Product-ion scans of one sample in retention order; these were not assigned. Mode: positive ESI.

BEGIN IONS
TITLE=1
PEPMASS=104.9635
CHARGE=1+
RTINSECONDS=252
81.0006 21
90.9484 6
91.0576 100
93.0373 5
95.0168 17
95.0500 14
96.9928 5
96.9954 23
END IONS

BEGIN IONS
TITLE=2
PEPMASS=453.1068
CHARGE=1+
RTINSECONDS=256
84.9605 95
102.9710 8
111.0682 3
113.0507 2
126.1672 2
135.0451 4
149.0608 3
167.0705 36
208.0061 5
223.0280 60
226.0152 27
241.0387 92
242.0433 3
251.0229 100
259.0515 14
269.0336 67
270.0486 3
287.0456 3
END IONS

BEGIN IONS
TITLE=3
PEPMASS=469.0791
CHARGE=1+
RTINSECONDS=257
50.9288 4
107.0500 13
135.0452 22
149.0610 13
167.0705 100
192.9956 5
208.9907 7
211.0067 8
223.0057 46
223.0296 7
239.0006 37
241.0397 7
266.9968 13
268.0143 6
286.0260 15
342.0202 7
343.0268 52
372.0289 48
END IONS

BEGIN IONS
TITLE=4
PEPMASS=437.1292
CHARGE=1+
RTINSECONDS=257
66.0732 2
71.0592 3
115.1476 2
149.0609 12
167.0718 11
209.0317 4
210.0387 6
225.0610 19
235.0453 94
236.0490 4
238.0343 10
241.0403 5
253.0560 100
254.0594 11
256.0450 3
337.3991 3
340.0815 3
END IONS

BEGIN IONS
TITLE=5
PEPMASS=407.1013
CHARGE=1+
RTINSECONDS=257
84.0620 3
86.9130 3
135.0448 3
137.9096 3
165.8942 3
179.0028 16
189.9953 4
197.0136 14
208.0046 36
223.0281 26
226.0152 100
239.0009 5
241.0385 35
244.0275 15
259.0503 3
327.0563 6
342.0606 5
356.0608 5
END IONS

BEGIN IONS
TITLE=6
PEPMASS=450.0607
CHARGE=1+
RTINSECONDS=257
85.8725 9
98.9806 9
137.9250 9
142.1149 10
149.0613 10
176.0418 10
192.9959 24
208.9806 12
208.9914 42
211.0067 19
223.0060 100
236.9865 19
239.0022 62
240.2082 9
252.9817 44
266.9975 38
283.8515 10
END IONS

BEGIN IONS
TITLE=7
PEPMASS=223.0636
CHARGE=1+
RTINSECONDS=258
99.9711 89
101.9733 98
128.8519 94
186.0075 94
196.9467 99
209.0126 100
END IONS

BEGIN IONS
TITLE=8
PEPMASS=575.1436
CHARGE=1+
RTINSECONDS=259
137.9176 8
149.0610 11
167.0706 48
176.9315 8
194.9749 8
195.9834 34
208.0053 8
223.0279 63
226.0163 13
239.0003 100
240.9820 9
241.0385 84
328.0050 14
335.9684 8
356.0008 42
373.0630 32
471.8851 7
546.1617 7
END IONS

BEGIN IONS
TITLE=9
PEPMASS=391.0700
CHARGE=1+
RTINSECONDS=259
194.9742 100
195.9823 41
196.9861 9
197.9989 2
208.0063 7
212.9846 37
213.9938 8
222.9693 12
223.0294 6
226.0154 21
227.0419 8
240.9793 12
241.0403 9
244.0273 3
331.0665 19
341.0533 5
345.0072 3
359.0618 13
END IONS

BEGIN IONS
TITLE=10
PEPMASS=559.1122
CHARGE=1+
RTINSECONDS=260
194.9754 9
206.9972 8
222.9697 14
223.0280 79
225.0068 33
226.0170 29
240.9817 23
241.0387 100
243.0198 5
259.0503 6
339.0209 5
357.0285 46
358.0384 16
373.0055 5
373.0602 43
375.0394 34
376.0470 5
537.1400 5
END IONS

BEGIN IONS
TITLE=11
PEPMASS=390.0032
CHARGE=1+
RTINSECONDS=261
121.0895 2
179.9884 5
192.9800 4
194.9742 45
195.9820 100
197.9976 12
211.0771 3
212.9848 17
213.9926 21
222.9710 5
240.9799 7
269.1057 4
300.0078 6
318.0219 6
331.0694 6
345.0065 3
END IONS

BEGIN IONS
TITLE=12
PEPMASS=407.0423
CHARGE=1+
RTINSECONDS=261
51.0133 5
107.0500 9
135.0452 7
149.0605 5
167.0715 9
181.0346 5
192.9965 6
194.9749 5
206.9983 25
225.0074 100
239.0022 27
243.0197 30
299.0033 6
328.0046 6
342.0608 9
356.7254 5
357.0314 33
375.0409 10
END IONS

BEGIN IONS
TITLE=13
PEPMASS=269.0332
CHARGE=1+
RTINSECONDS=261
122.0372 20
123.0443 100
151.0398 5
151.9930 7
166.9800 9
179.9871 34
183.0519 7
194.9743 86
195.9834 22
196.9900 91
197.0137 5
197.9985 8
201.0616 13
209.0299 72
212.9865 17
215.0011 5
222.9704 8
227.0416 10
END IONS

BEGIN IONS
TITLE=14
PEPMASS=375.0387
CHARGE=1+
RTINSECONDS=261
86.9569 2
179.0029 3
197.0137 8
206.9967 32
215.0245 7
225.0072 100
243.0180 29
311.0246 2
355.7445 2
357.0283 14
375.0420 4
END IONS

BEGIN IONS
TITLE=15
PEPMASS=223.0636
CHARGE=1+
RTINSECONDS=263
56.1618 16
57.9686 18
59.3808 18
61.2455 17
64.6750 19
74.1031 22
102.2921 19
109.2352 21
169.9615 22
173.5192 100
END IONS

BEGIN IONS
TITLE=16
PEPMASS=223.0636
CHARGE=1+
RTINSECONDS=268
55.0311 74
63.9546 87
71.0403 81
88.0582 100
141.0641 77
149.0243 97
END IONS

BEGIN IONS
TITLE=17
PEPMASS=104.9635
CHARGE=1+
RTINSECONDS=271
55.9046 4
58.9184 5
81.0012 4
91.0582 100
95.0168 6
95.0500 18
END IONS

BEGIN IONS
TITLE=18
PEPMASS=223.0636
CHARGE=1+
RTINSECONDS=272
83.0397 46
86.9756 41
105.9798 39
209.0127 100
END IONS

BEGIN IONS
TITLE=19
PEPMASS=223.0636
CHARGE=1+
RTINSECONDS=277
51.5283 19
55.1993 21
56.9959 20
57.5224 19
65.2860 21
68.7461 21
76.5403 21
101.6551 24
111.3304 20
115.6025 21
127.7138 20
130.2105 20
133.2339 21
173.5184 100
173.5275 64
199.6613 22
207.9962 21
209.0133 25
END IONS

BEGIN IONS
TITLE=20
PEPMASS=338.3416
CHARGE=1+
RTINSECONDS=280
65.0920 4
97.9494 4
172.0387 14
173.8088 4
182.1021 4
184.8396 4
190.0477 100
250.9053 3
270.9047 3
END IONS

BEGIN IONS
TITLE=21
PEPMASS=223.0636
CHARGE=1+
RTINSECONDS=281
157.8012 71
198.9301 71
209.0131 100
217.1480 72
END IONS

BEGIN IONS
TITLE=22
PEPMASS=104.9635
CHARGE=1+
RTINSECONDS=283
81.0009 7
91.0582 100
95.0500 54
96.9957 5
103.0552 27
END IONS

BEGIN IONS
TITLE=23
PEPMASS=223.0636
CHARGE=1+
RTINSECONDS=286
55.9172 68
78.1107 89
125.1513 83
158.8802 85
209.0130 100
END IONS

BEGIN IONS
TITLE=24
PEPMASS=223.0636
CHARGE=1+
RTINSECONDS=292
70.9220 59
107.9933 50
124.9666 56
136.9537 65
149.0242 66
172.7903 50
198.9090 58
209.0135 100
END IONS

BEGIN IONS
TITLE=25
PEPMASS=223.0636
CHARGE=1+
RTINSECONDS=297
56.7498 10
60.4261 12
63.4585 10
65.2598 15
99.6216 11
111.8404 11
124.5469 11
137.5217 10
155.9817 11
168.0292 12
173.5187 100
173.5284 52
END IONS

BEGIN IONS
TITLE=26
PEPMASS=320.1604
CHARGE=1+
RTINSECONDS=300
136.1003 24
142.1258 16
161.1084 67
190.9176 19
245.1542 100
290.9001 16
306.8456 17
307.8752 19
320.1626 33
END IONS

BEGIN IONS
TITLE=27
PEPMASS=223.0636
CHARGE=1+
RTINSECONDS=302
65.0282 79
85.8954 81
149.0242 78
209.0127 100
END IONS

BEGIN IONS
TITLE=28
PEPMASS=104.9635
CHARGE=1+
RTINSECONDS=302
57.9683 3
81.0010 15
90.9483 4
91.0582 100
91.1162 3
95.0167 18
95.0498 6
96.9928 3
96.9960 17
END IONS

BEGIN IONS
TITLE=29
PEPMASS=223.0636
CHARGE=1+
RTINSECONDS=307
52.6672 11
54.2456 9
57.8688 10
65.5492 10
66.0629 10
72.0205 11
72.3924 10
100.3542 10
126.9142 13
130.1992 9
173.5200 100
173.5288 25
END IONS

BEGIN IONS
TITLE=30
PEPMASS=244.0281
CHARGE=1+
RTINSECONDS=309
84.9605 100
118.0661 17
119.0693 4
122.9435 4
130.0658 5
132.0813 3
139.0978 4
147.1564 3
176.1936 3
216.0335 32
234.0454 14
END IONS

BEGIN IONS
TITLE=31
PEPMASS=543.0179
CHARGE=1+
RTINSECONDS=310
238.0153 44
256.0260 70
379.0732 100
380.0800 9
END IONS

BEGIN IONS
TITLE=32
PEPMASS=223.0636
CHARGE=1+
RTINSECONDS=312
53.3026 10
54.1050 9
54.5343 9
54.5662 8
81.7567 9
120.9902 9
130.6512 9
173.5231 100
209.0135 12
END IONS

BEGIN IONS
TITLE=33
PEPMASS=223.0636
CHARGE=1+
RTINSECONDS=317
50.1997 12
56.0254 12
57.4545 10
58.5458 13
66.4619 12
90.4144 12
100.8120 14
149.0244 14
173.5224 100
END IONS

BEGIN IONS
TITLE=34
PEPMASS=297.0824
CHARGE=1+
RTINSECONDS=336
58.8992 4
59.9831 3
60.9159 3
76.9335 4
93.9662 4
179.0018 38
197.0125 80
198.0173 4
215.0231 100
222.9916 30
241.0027 28
267.0009 5
283.0327 19
END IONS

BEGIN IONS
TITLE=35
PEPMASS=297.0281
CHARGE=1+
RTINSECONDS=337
62.8955 4
127.9025 4
146.1034 4
149.0347 5
179.0017 39
197.0122 76
200.1118 4
215.0228 100
222.9917 31
241.0020 34
246.2879 4
283.0324 19
END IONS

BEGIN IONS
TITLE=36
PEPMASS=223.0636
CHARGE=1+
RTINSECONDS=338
50.0742 87
56.8912 79
63.9588 79
80.0765 100
88.9576 87
96.9280 92
113.1455 87
151.0324 90
END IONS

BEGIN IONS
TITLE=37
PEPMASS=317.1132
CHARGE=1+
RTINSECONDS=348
94.0660 4
102.0923 13
122.0612 6
150.0552 100
151.0597 2
168.0658 17
END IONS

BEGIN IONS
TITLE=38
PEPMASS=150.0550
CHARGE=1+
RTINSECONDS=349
84.9605 100
90.9485 5
94.0657 2
102.9705 56
108.9590 2
120.9811 48
134.9976 6
138.9926 5
END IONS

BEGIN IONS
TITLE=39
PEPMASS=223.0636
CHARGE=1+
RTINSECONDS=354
56.0278 95
62.0283 79
112.0655 81
119.9786 75
149.0240 87
151.9319 81
197.2317 100
209.0130 85
END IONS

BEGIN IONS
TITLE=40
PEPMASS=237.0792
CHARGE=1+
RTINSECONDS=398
84.9600 24
147.0121 9
165.0226 52
183.0331 100
184.0364 4
197.0486 4
201.0437 46
223.0638 5
227.0232 6
END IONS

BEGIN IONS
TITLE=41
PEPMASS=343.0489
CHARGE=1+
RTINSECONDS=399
147.0132 7
165.0225 48
183.0331 100
201.0437 52
209.0134 3
227.0229 32
245.0333 14
END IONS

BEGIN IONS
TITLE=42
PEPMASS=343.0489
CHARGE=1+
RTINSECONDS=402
165.0226 55
183.0330 100
201.0438 57
227.0247 29
245.0356 6
END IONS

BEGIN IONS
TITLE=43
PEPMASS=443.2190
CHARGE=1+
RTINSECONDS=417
52.9535 13
122.0899 12
125.0174 11
129.1319 13
151.0146 15
151.0668 13
153.9313 14
233.0473 13
235.8895 12
237.0232 13
280.1687 12
327.2729 12
331.1991 13
395.4642 12
397.2177 66
425.2121 16
443.2186 100
END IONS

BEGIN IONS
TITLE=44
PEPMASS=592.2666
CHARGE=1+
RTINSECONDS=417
55.9420 3
67.0782 3
76.8804 4
105.1295 4
110.0157 4
124.8860 3
125.0971 3
250.1521 3
298.7350 3
397.2145 5
443.2191 100
444.2254 5
END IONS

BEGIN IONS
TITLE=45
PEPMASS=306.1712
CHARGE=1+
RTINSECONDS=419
94.9160 5
95.0230 4
102.9309 5
133.0473 5
142.0013 4
155.0137 5
169.8293 5
185.8125 5
290.1412 9
291.1498 10
306.1716 100
END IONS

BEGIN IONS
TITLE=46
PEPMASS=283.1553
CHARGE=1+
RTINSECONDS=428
82.9574 6
107.9834 7
114.9620 9
134.0974 29
211.1364 9
229.9539 6
267.1263 8
268.1342 28
283.1558 100
END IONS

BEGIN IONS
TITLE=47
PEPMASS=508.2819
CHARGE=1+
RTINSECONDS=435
61.0319 2
67.0850 2
69.0138 2
135.0929 11
145.9212 2
188.1189 3
242.2152 3
262.9463 2
333.1974 2
362.2010 4
369.1980 2
422.7372 2
482.2861 3
508.2824 100
END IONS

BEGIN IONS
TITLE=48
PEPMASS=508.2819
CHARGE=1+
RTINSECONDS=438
51.0025 3
63.0414 4
113.0143 4
135.0927 6
163.0988 5
317.7615 5
424.7155 5
508.2827 100
END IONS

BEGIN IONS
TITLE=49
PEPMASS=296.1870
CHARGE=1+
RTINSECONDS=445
69.0605 6
84.9602 10
135.9570 6
208.1300 6
225.8941 7
227.7977 7
266.1422 26
280.1573 10
281.1658 35
282.1487 9
283.0329 7
296.1870 100
END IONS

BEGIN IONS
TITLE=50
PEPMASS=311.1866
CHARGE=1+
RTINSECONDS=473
251.1439 3
253.1456 10
265.1451 10
266.1528 13
267.1263 4
267.1592 4
280.1561 73
281.1595 27
282.1479 72
283.1554 18
294.1717 55
295.1793 100
296.1831 47
311.1883 33
END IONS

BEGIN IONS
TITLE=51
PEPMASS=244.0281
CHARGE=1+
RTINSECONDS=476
84.9600 100
93.0573 3
102.9712 6
128.0448 4
158.2045 4
216.0334 42
234.0443 26
END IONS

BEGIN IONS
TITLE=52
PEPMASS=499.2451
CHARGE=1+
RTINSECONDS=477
266.1528 4
292.1581 2
320.1533 2
411.2296 11
412.2362 1
425.2116 1
427.2620 1
439.2289 2
440.2321 11
441.2386 2
499.2457 100
END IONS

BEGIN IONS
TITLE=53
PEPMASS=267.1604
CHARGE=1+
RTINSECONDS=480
55.0350 4
81.0824 4
103.8608 4
112.8693 4
220.0494 5
251.1300 15
252.1392 22
267.1607 100
END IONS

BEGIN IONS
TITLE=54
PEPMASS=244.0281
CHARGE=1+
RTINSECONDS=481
84.9605 100
102.9706 12
204.0345 4
216.0334 45
234.0441 22
END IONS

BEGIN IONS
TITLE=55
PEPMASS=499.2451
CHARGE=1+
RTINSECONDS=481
52.9497 2
68.9799 1
172.1745 2
266.1549 2
271.9547 2
306.7609 2
313.9085 2
411.2334 10
440.2325 14
499.2458 100
END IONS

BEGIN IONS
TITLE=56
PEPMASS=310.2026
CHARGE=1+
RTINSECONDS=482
248.8428 3
266.1547 3
280.1562 21
294.1740 12
295.1826 35
310.2029 100
END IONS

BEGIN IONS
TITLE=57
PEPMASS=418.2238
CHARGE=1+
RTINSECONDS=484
95.0424 5
144.8174 6
149.0242 6
163.9726 5
186.0457 5
241.1631 6
258.1360 5
310.1432 5
418.2241 100
END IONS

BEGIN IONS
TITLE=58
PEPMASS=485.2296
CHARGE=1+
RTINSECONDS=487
231.1255 9
233.8489 6
234.0450 6
308.1044 9
321.1361 20
326.1149 8
457.2392 26
485.2303 100
END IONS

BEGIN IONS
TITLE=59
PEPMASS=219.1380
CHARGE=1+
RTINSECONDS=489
71.9267 24
84.9606 100
139.9725 20
158.9141 21
177.0923 39
203.1450 95
END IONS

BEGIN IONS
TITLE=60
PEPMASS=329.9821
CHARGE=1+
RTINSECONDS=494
121.0293 8
132.8281 5
210.9703 11
230.0046 25
242.7554 6
257.9986 6
267.9823 56
284.9845 100
285.9929 82
302.9983 23
304.0058 22
329.9841 10
END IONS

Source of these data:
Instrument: Thermo Fusion
Run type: standard
Material: metabolite standards
Dataset: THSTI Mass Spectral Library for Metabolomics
